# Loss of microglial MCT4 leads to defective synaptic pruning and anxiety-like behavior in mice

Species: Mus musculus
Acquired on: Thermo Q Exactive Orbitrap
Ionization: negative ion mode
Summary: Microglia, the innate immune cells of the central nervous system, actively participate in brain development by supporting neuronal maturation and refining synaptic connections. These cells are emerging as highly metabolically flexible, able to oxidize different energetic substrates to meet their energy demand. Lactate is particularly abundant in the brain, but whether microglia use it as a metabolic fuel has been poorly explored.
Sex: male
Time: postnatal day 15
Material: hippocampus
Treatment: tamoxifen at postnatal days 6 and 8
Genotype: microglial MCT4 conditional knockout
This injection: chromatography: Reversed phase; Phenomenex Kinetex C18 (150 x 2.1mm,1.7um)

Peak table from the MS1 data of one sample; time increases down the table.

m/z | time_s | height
213.907 | 65 | 9.5e3
226.948 | 65 | 6.0e3
187.097 | 65 | 4.0e3
262.925 | 65 | 4.0e3
378.949 | 65 | 3.8e3
112.998 | 65 | 3.6e3
154.904 | 65 | 4.8e3
111.044 | 65 | 4.1e3
139.039 | 65 | 3.2e3
254.959 | 66 | 1.2e4
97.003 | 66 | 8.2e3
216.991 | 66 | 6.0e3
379.947 | 66 | 4.1e3
178.902 | 66 | 3.3e3
137.034 | 66 | 1.7e4
196.894 | 66 | 6.2e3
131.045 | 66 | 6.0e3
84.021 | 66 | 5.3e3
135.055 | 66 | 4.8e3
295.925 | 66 | 4.0e3
108.044 | 66 | 3.5e3
164.963 | 66 | 3.2e3
226.927 | 67 | 7.0e3
76.968 | 67 | 4.3e4
124.014 | 67 | 8.4e3
92.024 | 68 | 7.3e4
95.979 | 68 | 5.0e4
84.008 | 68 | 3.9e4
125.034 | 68 | 3.3e4
136.050 | 68 | 3.3e4
108.019 | 68 | 2.8e4
84.027 | 68 | 2.2e4
135.893 | 68 | 1.7e4
175.995 | 68 | 1.5e4
132.922 | 68 | 1.3e4
156.000 | 68 | 1.2e4
150.066 | 68 | 1.1e4
65.997 | 68 | 1.1e4
173.956 | 68 | 1.1e4
212.910 | 68 | 9.8e3
157.061 | 68 | 9.5e3
88.986 | 68 | 9.4e3
178.984 | 68 | 7.5e3
138.979 | 68 | 6.2e3
222.914 | 68 | 5.1e3
202.996 | 68 | 5.1e3
116.078 | 68 | 4.9e3
160.060 | 68 | 4.7e3
239.899 | 68 | 4.7e3
171.076 | 68 | 4.6e3
225.920 | 68 | 4.0e3
98.954 | 68 | 3.5e3
168.947 | 68 | 4.8e4
134.972 | 68 | 4.4e4
196.943 | 68 | 3.9e4
121.039 | 68 | 3.8e4
150.937 | 68 | 2.7e4
101.034 | 68 | 2.3e4
156.942 | 68 | 2.1e4
172.885 | 68 | 1.4e4
169.061 | 68 | 1.2e4
240.943 | 68 | 1.2e4
152.045 | 68 | 1.0e4
156.920 | 68 | 9.7e3
99.924 | 68 | 9.5e3
196.900 | 68 | 8.6e3
126.029 | 68 | 8.4e3
141.029 | 68 | 8.2e3
230.904 | 68 | 7.5e3
132.899 | 68 | 7.3e3
198.953 | 68 | 7.2e3
234.945 | 68 | 7.2e3
155.902 | 68 | 6.9e3
204.063 | 68 | 6.5e3
202.003 | 68 | 6.4e3
229.998 | 68 | 6.2e3
374.992 | 68 | 6.2e3
177.039 | 68 | 5.8e3
248.923 | 68 | 5.6e3
149.059 | 68 | 5.4e3
146.035 | 68 | 4.3e3
156.954 | 68 | 4.1e3
175.963 | 68 | 4.1e3
176.987 | 68 | 4.1e3
213.934 | 68 | 3.8e3
261.950 | 68 | 3.7e3
82.028 | 69 | 6.9e4
166.061 | 69 | 8.7e3
67.029 | 69 | 5.5e3
227.041 | 69 | 5.1e3
112.002 | 69 | 3.9e3
158.958 | 69 | 3.7e3
115.013 | 69 | 9.9e3
180.066 | 69 | 5.6e3
193.072 | 70 | 4.1e3
100.998 | 70 | 4.5e4
128.045 | 71 | 5.1e3
92.032 | 71 | 4.8e3
85.003 | 71 | 6.0e4
107.024 | 71 | 4.6e4
136.890 | 71 | 4.3e4
124.050 | 71 | 3.6e4
118.925 | 71 | 3.5e4
96.008 | 71 | 2.1e4
114.018 | 71 | 2.0e4
134.035 | 71 | 2.0e4
148.050 | 71 | 1.9e4
147.044 | 71 | 1.6e4
161.893 | 71 | 1.4e4
90.018 | 71 | 1.3e4
88.002 | 71 | 1.3e4
93.008 | 71 | 1.2e4
189.979 | 71 | 1.1e4
84.019 | 71 | 9.5e3
69.016 | 71 | 9.2e3
143.045 | 71 | 9.1e3
192.910 | 71 | 8.5e3
96.983 | 71 | 8.2e3
110.043 | 71 | 8.2e3
178.061 | 71 | 7.2e3
76.986 | 71 | 6.5e3
96.019 | 71 | 6.4e3
94.003 | 71 | 6.3e3
200.880 | 71 | 6.2e3
124.039 | 71 | 5.4e3
238.039 | 71 | 4.4e3
270.926 | 71 | 3.8e3
232.058 | 72 | 8.7e3
240.870 | 72 | 6.9e3
137.890 | 72 | 5.8e3
130.094 | 72 | 5.0e3
138.018 | 72 | 4.2e3
162.980 | 72 | 4.0e3
187.097 | 72 | 3.9e3
141.984 | 72 | 3.7e3
100.002 | 73 | 1.9e4
166.983 | 73 | 1.1e4
73.015 | 73 | 1.1e4
79.029 | 73 | 5.6e3
214.984 | 73 | 5.4e3
136.990 | 73 | 5.3e3
154.910 | 73 | 5.2e3
135.019 | 73 | 5.3e3
323.028 | 73 | 4.5e3
275.881 | 73 | 3.6e3
215.009 | 74 | 4.4e3
139.039 | 74 | 3.3e3
108.055 | 75 | 4.2e3
99.990 | 75 | 6.8e3
99.027 | 75 | 5.3e3
185.081 | 75 | 3.6e3
96.976 | 76 | 2.6e4
144.110 | 76 | 5.5e3
102.018 | 77 | 1.8e4
73.039 | 78 | 8.8e3
66.008 | 78 | 6.6e3
222.914 | 78 | 4.6e3
98.954 | 78 | 4.1e3
87.026 | 78 | 3.5e3
154.904 | 78 | 5.3e3
206.949 | 78 | 5.0e3
309.905 | 78 | 4.0e3
103.013 | 79 | 9.3e4
168.910 | 79 | 3.9e4
140.045 | 79 | 1.5e4
155.045 | 79 | 9.1e3
212.937 | 79 | 7.5e3
105.018 | 79 | 6.3e3
168.988 | 79 | 5.1e3
202.996 | 79 | 5.0e3
112.002 | 79 | 4.9e3
111.044 | 79 | 4.4e3
157.005 | 79 | 4.3e3
171.076 | 79 | 3.7e3
176.987 | 79 | 3.5e3
161.912 | 79 | 3.3e3
125.023 | 79 | 3.3e3
172.141 | 79 | 3.2e3
128.045 | 79 | 4.7e3
190.930 | 80 | 4.3e3
181.008 | 80 | 4.0e3
261.950 | 80 | 3.9e3
237.974 | 81 | 5.4e3
156.065 | 81 | 4.8e3
214.905 | 81 | 4.6e3
156.954 | 81 | 4.3e3
162.959 | 81 | 3.9e3
238.912 | 81 | 3.8e3
125.059 | 81 | 3.5e3
241.082 | 82 | 9.5e3
288.898 | 82 | 8.3e3
199.892 | 82 | 6.8e3
270.926 | 82 | 4.3e3
311.013 | 82 | 4.3e3
172.973 | 82 | 4.1e3
246.887 | 82 | 8.2e3
216.853 | 82 | 6.9e3
116.053 | 82 | 5.1e3
96.055 | 82 | 4.6e3
196.935 | 82 | 4.6e3
133.984 | 82 | 4.3e3
121.051 | 82 | 3.8e3
247.934 | 83 | 3.8e3
289.897 | 83 | 3.7e3
339.927 | 83 | 3.6e3
135.030 | 83 | 5.3e3
148.938 | 84 | 3.7e3
176.987 | 84 | 3.5e3
244.907 | 84 | 3.7e3
146.994 | 85 | 5.0e3
118.999 | 85 | 3.9e3
100.998 | 86 | 6.2e4
159.014 | 86 | 4.3e4
170.905 | 86 | 1.4e4
99.990 | 86 | 8.7e3
187.918 | 86 | 8.0e3
192.933 | 86 | 7.6e3
214.896 | 86 | 7.2e3
183.909 | 86 | 6.6e3
187.097 | 86 | 6.0e3
94.982 | 86 | 5.6e3
116.931 | 86 | 5.2e3
269.013 | 86 | 3.6e3
184.937 | 86 | 7.7e3
248.883 | 86 | 4.0e3
254.948 | 86 | 3.8e3
139.039 | 87 | 3.5e3
210.958 | 87 | 3.0e4
312.095 | 87 | 7.9e3
145.086 | 87 | 6.4e3
161.011 | 87 | 5.7e3
164.926 | 87 | 5.4e3
111.044 | 87 | 4.4e3
136.973 | 87 | 3.9e3
194.981 | 88 | 1.4e4
74.992 | 88 | 9.8e3
148.961 | 88 | 5.3e3
168.988 | 88 | 4.6e3
192.919 | 88 | 4.1e3
270.926 | 88 | 3.6e3
100.932 | 88 | 3.5e3
326.110 | 88 | 8.9e3
237.992 | 89 | 4.4e3
240.932 | 89 | 3.5e3
212.916 | 89 | 1.8e4
117.003 | 89 | 1.3e4
164.938 | 89 | 9.8e3
138.979 | 89 | 4.3e3
252.917 | 89 | 4.2e3
307.907 | 89 | 4.0e3
125.059 | 89 | 3.8e3
218.925 | 89 | 3.6e3
274.918 | 90 | 4.0e3
152.970 | 90 | 1.9e4
145.999 | 90 | 6.1e3
116.078 | 90 | 4.9e3
344.999 | 90 | 4.5e3
224.922 | 90 | 3.6e3
185.081 | 90 | 3.4e3
102.987 | 91 | 1.1e4
109.940 | 91 | 1.1e4
94.982 | 91 | 4.9e3
133.941 | 91 | 3.5e3
225.920 | 91 | 5.2e3
290.894 | 91 | 4.3e3
96.055 | 92 | 3.3e3
169.908 | 92 | 3.4e4
208.960 | 92 | 2.0e4
220.929 | 92 | 8.1e3
224.973 | 92 | 7.7e3
176.933 | 92 | 7.1e3
238.989 | 92 | 5.5e3
137.935 | 92 | 5.4e3
267.931 | 92 | 5.2e3
206.949 | 92 | 5.0e3
209.900 | 92 | 4.5e3
144.998 | 93 | 4.0e4
238.954 | 93 | 4.0e4
210.921 | 93 | 3.8e4
222.976 | 93 | 3.3e4
203.022 | 93 | 2.9e4
229.929 | 93 | 2.7e4
236.991 | 93 | 2.4e4
194.960 | 93 | 1.7e4
134.938 | 93 | 9.3e3
253.915 | 93 | 8.1e3
140.034 | 93 | 4.4e3
234.987 | 93 | 4.0e3
247.886 | 93 | 3.9e3
150.953 | 93 | 7.3e3
274.883 | 93 | 5.9e3
212.932 | 93 | 5.5e3
180.965 | 94 | 1.4e4
278.908 | 94 | 5.2e3
84.020 | 94 | 3.9e3
135.956 | 95 | 3.4e4
280.912 | 95 | 6.3e3
146.996 | 95 | 4.8e3
100.998 | 95 | 4.8e4
151.951 | 95 | 2.4e4
161.979 | 95 | 1.2e4
294.928 | 95 | 6.4e3
223.976 | 95 | 5.4e3
124.014 | 95 | 5.0e3
141.066 | 95 | 4.5e3
274.957 | 95 | 3.7e3
67.029 | 95 | 3.3e3
193.962 | 96 | 6.7e4
192.964 | 96 | 5.2e4
211.918 | 96 | 2.6e4
270.942 | 96 | 2.5e4
188.009 | 96 | 1.8e4
272.938 | 96 | 1.4e4
318.966 | 96 | 1.1e4
276.955 | 96 | 9.1e3
295.926 | 96 | 8.3e3
213.934 | 96 | 7.4e3
279.906 | 96 | 7.2e3
211.904 | 96 | 6.4e3
171.923 | 96 | 5.1e3
252.917 | 96 | 4.7e3
102.054 | 96 | 4.7e3
223.118 | 96 | 4.2e3
144.110 | 96 | 4.1e3
122.958 | 96 | 3.4e3
164.968 | 96 | 7.5e3
203.029 | 96 | 5.0e3
246.962 | 96 | 4.7e3
126.018 | 96 | 4.1e3
306.946 | 96 | 4.0e3
274.917 | 96 | 3.3e3
134.959 | 97 | 1.1e4
154.910 | 97 | 4.8e3
107.925 | 97 | 1.9e4
93.945 | 97 | 1.1e4
288.972 | 97 | 4.7e3
271.940 | 98 | 6.5e4
91.930 | 98 | 3.2e4
224.938 | 98 | 3.2e4
132.943 | 98 | 2.5e4
153.912 | 98 | 2.5e4
256.927 | 98 | 2.4e4
196.905 | 98 | 2.2e4
179.946 | 98 | 2.2e4
215.913 | 98 | 2.1e4
189.006 | 98 | 2.1e4
197.903 | 98 | 2.1e4
130.982 | 98 | 2.0e4
152.915 | 98 | 1.7e4
323.920 | 98 | 1.5e4
337.936 | 98 | 1.2e4
258.922 | 98 | 1.2e4
322.923 | 98 | 1.2e4
262.939 | 98 | 1.1e4
281.910 | 98 | 1.1e4
198.900 | 98 | 1.0e4
248.924 | 98 | 9.7e3
106.917 | 98 | 8.7e3
202.977 | 98 | 8.0e3
336.939 | 98 | 7.7e3
239.899 | 98 | 7.2e3
267.894 | 98 | 6.4e3
244.907 | 98 | 5.8e3
295.889 | 98 | 5.7e3
265.891 | 98 | 4.8e3
141.984 | 98 | 4.6e3
218.958 | 98 | 4.3e3
257.924 | 98 | 8.8e4
304.950 | 98 | 1.5e4
242.911 | 98 | 9.4e3
218.998 | 98 | 9.3e3
308.907 | 98 | 8.4e3
351.952 | 98 | 8.0e3
186.953 | 98 | 7.5e3
166.931 | 98 | 7.2e3
233.867 | 98 | 6.9e3
339.927 | 98 | 5.7e3
218.981 | 98 | 4.4e3
329.873 | 98 | 4.0e3
228.964 | 99 | 2.1e4
387.882 | 99 | 4.5e3
307.907 | 99 | 3.8e3
300.880 | 99 | 3.6e3
237.971 | 99 | 7.0e3
260.952 | 99 | 4.9e3
340.879 | 99 | 4.8e3
261.950 | 100 | 7.0e3
247.934 | 100 | 6.9e3
380.944 | 100 | 6.2e3
350.954 | 100 | 4.5e3
135.030 | 100 | 2.9e4
121.941 | 100 | 1.6e4
208.949 | 100 | 1.1e4
332.981 | 100 | 5.0e3
400.900 | 100 | 4.6e3
357.904 | 100 | 4.6e3
117.029 | 100 | 4.3e3
106.927 | 101 | 3.7e4
158.977 | 101 | 3.5e4
284.990 | 101 | 3.3e4
